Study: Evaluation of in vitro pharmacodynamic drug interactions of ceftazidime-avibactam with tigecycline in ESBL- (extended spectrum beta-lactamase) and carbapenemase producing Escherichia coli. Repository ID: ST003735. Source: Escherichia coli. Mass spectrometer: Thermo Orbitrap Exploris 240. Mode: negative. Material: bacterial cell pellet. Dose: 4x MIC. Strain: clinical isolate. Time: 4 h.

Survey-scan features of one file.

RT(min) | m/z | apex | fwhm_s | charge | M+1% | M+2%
9.07 | 390.0013 | 3.4e5 | 36 | - | - | -
9.07 | 307.9980 | 1.6e5 | 9 | - | - | -
9.07 | 650.0127 | 1.3e5 | 6 | - | - | -
9.07 | 545.0155 | 1.1e5 | 19 | - | - | -
9.08 | 159.0777 | 1.1e6 | 6 | - | - | -
9.08 | 485.0036 | 7.8e5 | 19 | - | - | -
9.08 | 403.0007 | 7.2e5 | 31 | - | - | -
9.08 | 405.0874 | 3.3e5 | 7 | - | - | -
9.08 | 143.0239 | 1.4e5 | 5 | - | - | -
9.08 | 410.9879 | 1.2e5 | 13 | - | - | -
9.08 | 210.0078 | 9.8e4 | 7 | - | - | -
9.09 | 141.0138 | 1.8e6 | 4 | - | - | -
9.09 | 140.9951 | 8.4e5 | 7 | - | - | -
9.09 | 554.0068 | 1.7e5 | 9 | - | - | -
9.10 | 61.0182 | 2.3e6 | 26 | - | - | -
9.10 | 61.9884 | 1.4e6 | 9 | - | - | -
9.10 | 118.0511 | 1.2e6 | 3 | - | - | -
9.10 | 305.0142 | 4.6e5 | 6 | - | - | -
9.10 | 345.0160 | 2.9e5 | 21 | - | - | -
9.10 | 304.1314 | 1.2e5 | 6 | - | - | -
9.10 | 605.0042 | 1.1e5 | 12 | - | - | -
9.10 | 300.1180 | 1.1e5 | 4 | - | - | -
9.11 | 244.0552 | 1.2e5 | 4 | - | - | -
9.11 | 518.0646 | 1.1e5 | 9 | - | - | -
9.12 | 368.0744 | 1.3e6 | 9 | - | - | -
9.12 | 364.0610 | 7.0e5 | 10 | - | - | -
9.12 | 76.0315 | 2.2e5 | 11 | - | - | -
9.12 | 529.0701 | 1.2e5 | 8 | - | - | -
9.13 | 450.0773 | 1.2e6 | 10 | 1 | 11 | -
9.13 | 446.0638 | 7.3e5 | 9 | - | - | -
9.13 | 259.0913 | 3.4e5 | 6 | - | - | -
9.13 | 696.0856 | 2.8e5 | 8 | - | - | -
9.13 | 190.0520 | 2.7e5 | 9 | - | - | -
9.13 | 121.0612 | 2.3e5 | 9 | - | - | -
9.13 | 436.0617 | 1.7e5 | 8 | - | - | -
9.13 | 367.0710 | 1.2e5 | 6 | - | - | -
9.13 | 387.0490 | 1.1e5 | 9 | - | - | -
9.13 | 206.0389 | 1.1e5 | 7 | - | - | -
9.14 | 614.0829 | 5.0e5 | 10 | - | - | -
9.14 | 387.0426 | 2.2e5 | 8 | - | - | -
9.14 | 180.0232 | 1.2e5 | 9 | - | - | -
9.14 | 809.0233 | 1.1e5 | 3 | - | - | -
9.14 | 354.0585 | 9.8e4 | 9 | - | - | -
9.14 | 774.0749 | 9.7e4 | 6 | - | - | -
9.15 | 61.0182 | 2.1e6 | 2 | - | - | -
9.15 | 118.0512 | 1.8e6 | 8 | 1 | 6 | -
9.15 | 207.0422 | 1.4e6 | 10 | - | - | -
9.15 | 263.1048 | 1.3e6 | 6 | 1 | 7 | -
9.15 | 267.1183 | 1.0e6 | 7 | - | - | -
9.15 | 286.0708 | 9.8e5 | 10 | 1 | 5 | -
9.15 | 532.0801 | 9.1e5 | 9 | 1 | 13 | -
9.15 | 528.0666 | 5.3e5 | 10 | - | - | -
9.15 | 203.0644 | 4.0e5 | 9 | - | - | -
9.15 | 778.0882 | 1.7e5 | 8 | - | - | -
9.15 | 266.1149 | 1.6e5 | 7 | - | - | -
9.15 | 692.0721 | 1.5e5 | 9 | - | - | -
9.15 | 600.0669 | 1.0e5 | 4 | - | - | -
9.15 | 813.0152 | 9.9e4 | 8 | - | - | -
9.15 | 427.1115 | 9.2e4 | 5 | - | - | -
9.16 | 203.0288 | 6.9e5 | 11 | - | - | -
9.16 | 282.0574 | 5.5e5 | 9 | - | - | -
9.16 | 320.9972 | 3.8e5 | 36 | - | - | -
9.16 | 610.0694 | 2.9e5 | 9 | 1 | 29 | -
9.16 | 369.0777 | 1.3e5 | 9 | - | - | -
9.16 | 447.0674 | 1.2e5 | 8 | - | - | -
9.16 | 531.0768 | 9.3e4 | 5 | - | - | -
9.16 | 262.1016 | 8.6e4 | 6 | - | - | -
9.19 | 272.1731 | 2.4e5 | 7 | - | - | -
9.19 | 263.0127 | 1.5e5 | 21 | - | - | -
9.20 | 141.0278 | 1.2e5 | 11 | - | - | -
9.20 | 432.0482 | 9.4e4 | 10 | - | - | -
9.21 | 186.0387 | 1.2e5 | 10 | - | - | -
9.22 | 141.0419 | 1.6e5 | 3 | - | - | -
9.23 | 297.2437 | 1.1e5 | 6 | - | - | -
9.24 | 140.9949 | 6.8e5 | 3 | - | - | -
9.24 | 170.0921 | 1.1e5 | 15 | - | - | -
9.25 | 141.0398 | 6.0e5 | 10 | - | - | -
9.25 | 65.0146 | 3.0e5 | 2 | - | - | -
9.25 | 109.0409 | 1.2e5 | 7 | - | - | -
9.25 | 171.1029 | 8.5e4 | 83 | - | - | -
9.26 | 340.1858 | 2.0e5 | 12 | - | - | -
9.26 | 121.0887 | 1.4e5 | 149 | - | - | -
9.27 | 140.9939 | 5.5e5 | 2 | - | - | -
9.28 | 61.0182 | 2.2e6 | 7 | - | - | -
9.28 | 141.0206 | 7.9e5 | 8 | - | - | -
9.28 | 258.1825 | 6.2e5 | 9 | 1 | 14 | -
9.28 | 141.0409 | 3.7e5 | 2 | - | - | -
9.29 | 61.9884 | 1.5e6 | 11 | - | - | -
9.29 | 85.0296 | 1.9e5 | 6 | - | - | -
9.29 | 305.0142 | 1.5e5 | 9 | - | - | -
9.29 | 119.0730 | 9.7e4 | 34 | - | - | -
9.31 | 269.2125 | 1.4e5 | 146 | - | - | -
9.32 | 130.0876 | 8.6e4 | 152 | - | - | -
9.34 | 119.0172 | 7.5e5 | 31 | - | - | -
9.34 | 352.2136 | 2.1e5 | 27 | 1 | 28 | -
9.34 | 266.0745 | 1.0e5 | 11 | - | - | -
9.35 | 267.0720 | 1.0e5 | 15 | - | - | -
9.36 | 375.1795 | 1.3e5 | 17 | - | - | -
9.37 | 253.1448 | 9.4e4 | 14 | - | - | -
9.38 | 222.0305 | 3.1e5 | 16 | 1 | 11 | -
9.38 | 266.0786 | 2.3e5 | 17 | 1 | 19 | -
9.38 | 367.0893 | 1.9e5 | 9 | - | - | -
9.38 | 235.1216 | 9.0e4 | 18 | - | - | -
9.39 | 61.9884 | 1.9e6 | 6 | - | - | -
9.39 | 179.0384 | 5.7e5 | 41 | - | - | -
9.39 | 118.0511 | 5.1e5 | 8 | - | - | -
9.39 | 85.0296 | 4.0e5 | 8 | 1 | 7 | -
9.39 | 137.1047 | 2.1e5 | 164 | - | - | -
9.39 | 267.2332 | 1.4e5 | 422 | - | - | -
9.40 | 73.0296 | 3.8e5 | 35 | - | - | -
9.40 | 141.0403 | 3.7e5 | 19 | - | - | -
9.40 | 114.0562 | 1.2e5 | 58 | - | - | -
9.40 | 276.9920 | 1.2e5 | 18 | - | - | -
9.40 | 361.0555 | 8.5e4 | 6 | - | - | -
9.41 | 303.0341 | 1.7e5 | 14 | - | - | -
9.41 | 440.9986 | 1.6e5 | 30 | - | - | -
9.41 | 167.0328 | 9.9e4 | 9 | - | - | -
9.43 | 307.0678 | 3.5e5 | 10 | - | - | -
9.43 | 140.9929 | 1.6e5 | 4 | - | - | -
9.43 | 493.0847 | 9.5e4 | 13 | 1 | 31 | -
9.44 | 323.0448 | 3.8e5 | 14 | 1 | 7 | -
9.44 | 202.0265 | 1.1e5 | 119 | - | - | -
9.45 | 61.0182 | 2.2e6 | 8 | - | - | -
9.47 | 341.1095 | 1.4e5 | 8 | - | - | -
9.48 | 251.0593 | 1.1e5 | 26 | - | - | -
9.49 | 203.0234 | 1.1e5 | 42 | - | - | -
9.49 | 425.0589 | 8.9e4 | 13 | - | - | -
9.52 | 143.9916 | 7.6e5 | 20 | - | - | -
9.56 | 141.0135 | 3.8e5 | 11 | - | - | -
9.59 | 140.9942 | 2.5e5 | 6 | - | - | -
9.62 | 61.0183 | 2.0e6 | 4 | - | - | -
9.62 | 73.0296 | 3.7e5 | 4 | - | - | -
9.62 | 129.9760 | 2.0e5 | 17 | - | - | -
9.63 | 156.9911 | 6.9e5 | 64 | - | - | -
9.64 | 116.9727 | 2.7e5 | 6 | - | - | -
9.64 | 187.0978 | 1.3e5 | 4 | - | - | -
9.65 | 106.0412 | 2.1e5 | 3 | - | - | -
9.66 | 141.0205 | 6.5e5 | 12 | - | - | -
9.66 | 141.0214 | 2.4e5 | 4 | - | - | -
9.68 | 141.0404 | 2.1e5 | 6 | - | - | -
9.69 | 61.0182 | 2.0e6 | 3 | - | - | -
9.71 | 119.0172 | 3.5e5 | 40 | - | - | -
9.75 | 61.0183 | 2.0e6 | 3 | - | - | -
9.75 | 74.0248 | 5.6e5 | 5 | - | - | -
9.75 | 140.9937 | 1.7e5 | 3 | - | - | -
9.76 | 77.0286 | 1.2e6 | 3 | - | - | -
9.76 | 74.0249 | 7.3e5 | 4 | 1 | 4 | -
9.76 | 83.0252 | 6.2e5 | 5 | - | - | -
9.76 | 122.0646 | 3.0e5 | 16 | - | - | -
9.77 | 259.1302 | 1.6e5 | 6 | 1 | 17 | -
9.77 | 141.0403 | 1.5e5 | 2 | - | - | -
9.77 | 140.9952 | 1.1e5 | 2 | - | - | -
9.79 | 83.0252 | 6.7e5 | 7 | - | - | -
9.79 | 162.0063 | 4.8e5 | 7 | - | - | -
9.79 | 89.0245 | 4.5e5 | 14 | 1 | 4 | -
9.79 | 159.0318 | 4.1e5 | 7 | - | - | -
9.79 | 159.0026 | 2.9e5 | 7 | - | - | -
9.79 | 293.0289 | 1.4e5 | 19 | - | - | -
9.79 | 329.1447 | 9.8e4 | 7 | - | - | -
9.80 | 77.0286 | 1.5e6 | 5 | - | - | -
9.80 | 196.9946 | 4.4e5 | 12 | 1 | 4 | 6
9.80 | 264.1469 | 3.6e5 | 7 | 1 | 12 | -
9.80 | 156.0281 | 2.3e5 | 7 | 1 | 7 | -
9.80 | 140.9940 | 1.6e5 | 4 | - | - | -
9.80 | 320.0479 | 1.4e5 | 19 | - | - | -
9.81 | 61.0182 | 2.1e6 | 7 | - | - | -
9.81 | 145.0620 | 7.5e5 | 3 | - | - | -
9.81 | 172.9582 | 3.0e5 | 110 | - | - | -
9.82 | 244.1669 | 2.6e5 | 9 | 1 | 15 | -
9.82 | 179.0384 | 2.3e5 | 18 | - | - | -
9.82 | 203.0234 | 1.1e5 | 99 | - | - | -
9.82 | 174.0022 | 1.0e5 | 16 | - | - | -
9.83 | 388.0746 | 1.2e5 | 17 | - | - | -
9.84 | 142.0205 | 9.9e5 | 11 | - | - | -
9.85 | 61.0183 | 2.0e6 | 3 | - | - | -
9.88 | 145.0621 | 1.3e6 | 7 | 1 | 5 | -
9.88 | 230.0397 | 1.1e6 | 9 | - | - | -
9.88 | 227.0652 | 4.2e5 | 9 | 1 | 12 | -
9.88 | 73.0296 | 3.9e5 | 17 | - | - | -
9.88 | 179.0564 | 2.0e5 | 18 | - | - | -
9.88 | 309.0684 | 8.5e4 | 7 | 1 | 13 | -
9.93 | 217.0033 | 6.4e5 | 145 | 1 | 8 | -
9.96 | 73.0296 | 3.9e5 | 8 | - | - | -
9.96 | 89.0245 | 3.8e5 | 6 | - | - | -
9.97 | 61.0182 | 2.1e6 | 4 | - | - | -
9.97 | 141.0408 | 1.1e5 | 3 | - | - | -
10.00 | 125.0434 | 3.2e5 | 8 | 1 | 5 | -
10.00 | 140.9941 | 1.2e5 | 8 | - | - | -
10.02 | 141.0136 | 1.7e5 | 18 | - | - | -
10.02 | 284.1367 | 1.3e5 | 8 | 1 | 15 | -
10.03 | 61.0182 | 2.0e6 | 6 | - | - | -
10.03 | 235.9739 | 1.4e5 | 132 | - | - | -
10.04 | 119.9472 | 2.4e5 | 31 | - | - | -
10.04 | 141.0143 | 1.4e5 | 14 | - | - | -
10.06 | 89.0245 | 3.7e5 | 4 | - | - | -
10.06 | 242.0857 | 1.4e5 | 46 | - | - | -
10.07 | 106.0413 | 1.9e5 | 3 | - | - | -
10.07 | 65.0146 | 1.8e5 | 19 | - | - | -
10.07 | 141.0409 | 9.7e4 | 3 | - | - | -
10.08 | 108.0426 | 8.2e5 | 2 | - | - | -
10.11 | 61.0182 | 2.1e6 | 12 | - | - | -
10.12 | 245.0602 | 6.1e5 | 26 | - | - | -
10.12 | 73.0296 | 3.7e5 | 9 | - | - | -
10.13 | 154.0625 | 2.6e5 | 19 | - | - | -
10.14 | 179.0384 | 1.6e5 | 9 | - | - | -
10.14 | 239.0401 | 1.0e5 | 28 | - | - | -
10.15 | 251.0775 | 1.0e5 | 5 | 1 | 12 | -
10.16 | 190.0458 | 8.8e5 | 10 | - | - | -
10.16 | 291.1143 | 2.2e5 | 7 | - | - | -
10.16 | 272.0489 | 1.1e5 | 9 | - | - | -
10.16 | 107.0393 | 9.2e4 | 6 | - | - | -
10.16 | 146.9646 | 9.0e4 | 4 | - | - | -
10.17 | 160.0826 | 2.1e6 | 23 | - | - | -
10.17 | 239.0744 | 9.3e5 | 6 | - | - | -
10.17 | 166.0013 | 1.9e5 | 10 | - | - | -
10.17 | 140.9950 | 1.0e5 | 9 | - | - | -
10.17 | 354.0525 | 9.7e4 | 10 | - | - | -
10.17 | 282.0079 | 8.6e4 | 7 | - | - | -
10.22 | 377.0926 | 9.7e4 | 60 | - | - | -
10.22 | 278.0009 | 9.7e4 | 39 | - | - | -
10.25 | 61.0182 | 2.0e6 | 11 | - | - | -
10.25 | 259.1302 | 5.7e5 | 6 | 1 | 13 | -
10.25 | 250.9819 | 1.4e5 | 50 | - | - | -
10.26 | 179.0384 | 1.6e5 | 13 | - | - | -
10.27 | 244.1669 | 2.7e5 | 8 | 1 | 14 | -
10.27 | 141.0402 | 9.3e4 | 4 | - | - | -
10.28 | 89.0245 | 4.0e5 | 8 | - | - | -
10.28 | 321.0498 | 1.6e5 | 9 | 1 | 13 | -
10.31 | 73.0297 | 3.6e5 | 4 | - | - | -
10.34 | 251.1153 | 1.2e5 | 9 | - | - | -
10.35 | 155.0020 | 3.4e5 | 76 | 1 | 3 | -
10.35 | 116.0719 | 9.1e4 | 33 | - | - | -
10.36 | 141.0216 | 1.1e5 | 4 | - | - | -
10.37 | 89.0245 | 3.8e5 | 23 | - | - | -
10.37 | 132.8681 | 3.0e5 | 42 | - | - | -
10.37 | 141.0204 | 1.0e5 | 6 | - | - | -
10.37 | 180.9238 | 9.5e4 | 73 | - | - | -
10.37 | 134.8664 | 9.1e4 | 89 | - | - | -
10.38 | 142.0207 | 5.5e5 | 3 | - | - | -
10.42 | 134.8651 | 1.7e5 | 90 | - | - | -
10.44 | 264.1469 | 1.4e5 | 9 | - | - | -
10.46 | 73.0296 | 4.1e5 | 11 | - | - | -
10.46 | 131.0352 | 1.5e5 | 5 | - | - | -
10.49 | 259.1302 | 5.3e5 | 6 | 1 | 12 | -
10.50 | 61.0182 | 2.0e6 | 3 | - | - | -
10.50 | 256.1306 | 3.4e5 | 7 | 1 | 11 | -
10.51 | 73.0296 | 3.8e5 | 3 | - | - | -
10.51 | 132.8681 | 2.9e5 | 8 | - | - | -
10.52 | 61.0182 | 2.0e6 | 4 | - | - | -
10.52 | 155.0020 | 3.5e5 | 11 | - | - | -
10.56 | 158.9394 | 3.7e5 | 35 | 1 | 3 | -
10.57 | 61.9891 | 1.0e5 | 3 | - | - | -
10.59 | 61.0182 | 2.0e6 | 7 | - | - | -
10.59 | 73.0296 | 3.8e5 | 6 | - | - | -
10.62 | 155.0020 | 3.5e5 | 3 | - | - | -
10.64 | 132.8681 | 2.4e5 | 5 | - | - | -
10.64 | 179.0384 | 1.4e5 | 14 | - | - | -
10.64 | 232.9250 | 1.1e5 | 95 | - | - | -
10.65 | 245.1146 | 1.4e5 | 10 | - | - | -
10.68 | 277.0867 | 1.1e5 | 6 | 1 | 10 | -
10.69 | 61.0182 | 2.0e6 | 2 | - | - | -
10.71 | 106.0413 | 1.4e5 | 2 | - | - | -
10.72 | 73.0296 | 4.1e5 | 14 | - | - | -
10.73 | 61.0182 | 1.9e6 | 5 | - | - | -
10.76 | 131.0352 | 3.1e5 | 3 | - | - | -
10.77 | 179.0384 | 1.4e5 | 7 | - | - | -
10.78 | 61.0182 | 2.0e6 | 3 | - | - | -
10.79 | 330.0614 | 1.4e5 | 9 | - | - | -
10.81 | 132.8681 | 2.7e5 | 16 | - | - | -
10.85 | 73.0296 | 3.7e5 | 3 | - | - | -
10.86 | 276.0234 | 3.2e5 | 77 | - | - | -
10.86 | 65.0146 | 1.8e5 | 53 | - | - | -
10.87 | 194.9061 | 4.2e5 | 21 | - | - | -
10.88 | 131.0352 | 4.3e5 | 7 | - | - | -
10.88 | 61.9891 | 1.4e5 | 2 | 1 | 6 | -
10.89 | 61.0182 | 2.0e6 | 8 | - | - | -
10.89 | 142.0205 | 3.7e5 | 35 | - | - | -
10.90 | 155.0020 | 4.2e5 | 18 | - | - | -
10.90 | 308.1621 | 9.3e4 | 8 | 1 | 18 | -
10.93 | 92.0476 | 8.7e4 | 125 | - | - | -
10.94 | 410.5644 | 2.8e5 | 7 | 2 | 30 | -
10.96 | 61.0182 | 1.9e6 | 5 | - | - | -
10.97 | 73.0296 | 4.0e5 | 8 | - | - | -
10.97 | 155.0020 | 4.0e5 | 6 | - | - | -
10.97 | 245.1146 | 3.6e5 | 6 | 1 | 11 | -
10.97 | 278.0189 | 1.2e5 | 82 | - | - | -
10.98 | 131.0352 | 4.5e5 | 13 | - | - | -
10.98 | 288.1204 | 1.1e5 | 6 | 1 | 12 | -
10.99 | 61.0182 | 2.0e6 | 2 | - | - | -
11.00 | 116.9287 | 4.0e5 | 35 | - | - | -
11.01 | 249.0553 | 1.8e5 | 8 | - | - | -
11.03 | 61.0182 | 1.9e6 | 2 | - | - | -
11.03 | 132.8680 | 2.4e5 | 5 | - | - | -
11.08 | 73.0296 | 4.1e5 | 9 | - | - | -
11.08 | 116.9727 | 1.1e5 | 20 | - | - | -
11.09 | 132.8681 | 2.3e5 | 3 | - | - | -
11.13 | 61.0182 | 2.0e6 | 7 | - | - | -
11.17 | 179.0384 | 1.6e5 | 29 | - | - | -
11.19 | 134.8949 | 4.9e5 | 18 | - | - | -
11.19 | 73.0296 | 4.0e5 | 5 | - | - | -
11.19 | 89.0245 | 3.7e5 | 71 | - | - | -
11.20 | 146.9662 | 1.6e6 | 5 | - | - | -
11.21 | 155.0020 | 5.0e5 | 12 | - | - | -
11.21 | 154.0625 | 8.5e4 | 27 | - | - | -
11.22 | 61.0182 | 2.0e6 | 4 | - | - | -
11.22 | 432.0443 | 9.1e4 | 11 | 1 | 12 | -
11.24 | 73.0296 | 4.5e5 | 2 | - | - | -
11.24 | 410.0624 | 1.2e5 | 12 | - | - | -
11.27 | 328.0589 | 9.0e5 | 9 | 1 | 11 | 5
11.27 | 134.8949 | 7.2e5 | 4 | - | - | -
11.27 | 344.0331 | 2.0e5 | 10 | 1 | 14 | 23
11.27 | 307.0748 | 1.2e5 | 6 | - | - | -
11.27 | 272.0891 | 1.0e5 | 6 | - | - | -
11.27 | 635.1425 | 9.9e4 | 6 | 1 | 24 | -
11.27 | 350.0411 | 9.0e4 | 11 | - | - | -
11.28 | 61.0182 | 2.2e6 | 8 | - | - | -
11.29 | 428.0596 | 3.3e5 | 9 | 1 | 16 | -
11.29 | 309.1096 | 3.0e5 | 6 | 1 | 19 | -
11.29 | 653.1397 | 1.4e5 | 5 | 1 | 30 | -
11.29 | 332.1469 | 1.3e5 | 4 | 1 | 17 | -
11.29 | 675.1216 | 1.0e5 | 6 | 1 | 24 | -
11.30 | 73.0296 | 4.4e5 | 10 | - | - | -
11.30 | 158.9121 | 9.2e4 | 4 | - | - | -
11.31 | 146.9662 | 1.2e6 | 3 | - | - | -
11.31 | 167.8778 | 2.9e5 | 5 | - | - | -
11.31 | 169.8775 | 2.8e5 | 5 | - | - | -
11.31 | 256.1306 | 2.0e5 | 7 | 1 | 11 | -
11.31 | 235.9539 | 9.8e4 | 15 | - | - | -
11.31 | 160.9117 | 9.1e4 | 5 | - | - | -
11.31 | 169.8749 | 9.1e4 | 5 | - | - | -
11.33 | 116.9287 | 5.5e5 | 16 | - | - | -
11.33 | 156.9911 | 5.0e5 | 25 | - | - | -
11.33 | 208.9349 | 1.7e5 | 71 | - | - | -
11.34 | 146.9662 | 1.4e6 | 3 | - | - | -
11.34 | 146.0461 | 2.6e5 | 2 | - | - | -
11.34 | 179.0384 | 1.4e5 | 4 | - | - | -
11.35 | 106.0412 | 1.7e5 | 3 | - | - | -
11.37 | 61.0182 | 2.1e6 | 2 | - | - | -
11.39 | 231.0237 | 5.1e5 | 6 | 1 | 6 | -
11.39 | 250.0312 | 1.3e5 | 16 | - | - | -
11.40 | 236.0405 | 1.1e5 | 7 | - | - | -
11.42 | 194.9971 | 1.4e5 | 6 | - | - | -
11.42 | 146.0696 | 9.1e4 | 3 | - | - | -
11.42 | 106.0696 | 8.7e4 | 4 | - | - | -
11.44 | 128.0355 | 5.3e5 | 5 | - | - | -
11.44 | 744.1052 | 1.4e5 | 8 | 1 | 28 | -
11.44 | 662.6038 | 9.7e4 | 5 | - | - | -
11.45 | 540.0542 | 1.4e6 | 6 | 1 | 17 | 4
11.45 | 387.2258 | 1.9e5 | 6 | 1 | 19 | -
11.45 | 73.5677 | 9.6e4 | 5 | - | - | -
11.46 | 132.8681 | 2.4e5 | 36 | - | - | -
11.47 | 133.0145 | 3.2e5 | 16 | - | - | -
11.47 | 146.0214 | 1.8e5 | 6 | - | - | -
11.47 | 831.1371 | 1.6e5 | 7 | 1 | 28 | 14
11.47 | 735.1105 | 1.3e5 | 6 | 2 | 73 | -
11.48 | 168.0281 | 7.4e5 | 7 | 1 | 7 | -
11.48 | 158.9393 | 4.0e5 | 45 | - | - | -
11.48 | 809.1548 | 2.1e5 | 7 | 1 | 32 | -
11.48 | 146.0510 | 1.8e5 | 4 | - | - | -
11.48 | 404.5542 | 1.2e5 | 8 | 2 | 40 | -
11.49 | 187.9844 | 3.9e5 | 7 | - | - | -
11.49 | 191.0200 | 2.9e5 | 7 | - | - | -
11.49 | 165.9604 | 2.1e5 | 8 | - | - | -
11.49 | 306.0406 | 9.8e4 | 6 | - | - | -
11.49 | 746.1010 | 9.7e4 | 7 | 2 | 76 | -
11.50 | 183.9710 | 1.7e6 | 7 | 1 | 4 | 3
11.50 | 128.0355 | 1.7e6 | 6 | 1 | 5 | -
11.50 | 245.9714 | 1.5e6 | 8 | 1 | 4 | 3
11.50 | 102.0562 | 1.1e6 | 5 | 1 | 5 | -
11.50 | 133.0523 | 7.1e5 | 4 | - | - | -
11.50 | 250.9882 | 4.0e5 | 9 | - | - | -
11.50 | 201.9816 | 3.0e5 | 7 | - | - | -
11.50 | 342.0803 | 2.8e5 | 6 | 1 | 7 | -
11.50 | 228.0492 | 2.6e5 | 11 | 1 | 7 | -
11.50 | 808.1184 | 2.6e5 | 6 | 1 | 31 | -
11.50 | 353.0376 | 2.5e5 | 6 | - | - | -
11.50 | 227.9609 | 2.0e5 | 8 | - | - | -
11.50 | 414.5476 | 1.8e5 | 9 | - | - | -
11.50 | 246.9714 | 1.7e5 | 8 | 1 | 22 | -
11.51 | 315.0814 | 1.8e6 | 6 | 1 | 11 | 2
11.51 | 320.0981 | 8.8e5 | 6 | 1 | 8 | -
11.51 | 150.0595 | 7.0e5 | 4 | - | - | -
11.51 | 337.0635 | 6.2e5 | 6 | 1 | 16 | -
11.51 | 106.0696 | 3.3e5 | 6 | - | - | -
11.51 | 331.0554 | 3.1e5 | 5 | 1 | 18 | 8
11.51 | 336.0722 | 1.8e5 | 6 | - | - | -
11.51 | 100.9338 | 1.8e5 | 8 | - | - | -
11.51 | 375.0196 | 1.2e5 | 8 | - | - | -
11.51 | 152.0599 | 1.1e5 | 6 | - | - | -
11.51 | 325.1150 | 1.1e5 | 6 | - | - | -
11.52 | 61.0182 | 2.2e6 | 6 | - | - | -
11.52 | 359.0456 | 2.2e5 | 7 | - | - | -
11.52 | 173.0448 | 1.8e5 | 12 | - | - | -
11.52 | 528.0804 | 1.2e5 | 5 | - | - | -
11.52 | 364.0625 | 1.1e5 | 7 | - | - | -
11.52 | 151.0669 | 1.1e5 | 4 | - | - | -
11.52 | 133.9920 | 9.3e4 | 17 | - | - | -
11.52 | 511.1153 | 8.5e4 | 4 | - | - | -
11.53 | 184.9711 | 1.6e5 | 7 | - | - | -
11.53 | 358.0543 | 1.2e5 | 6 | - | - | -
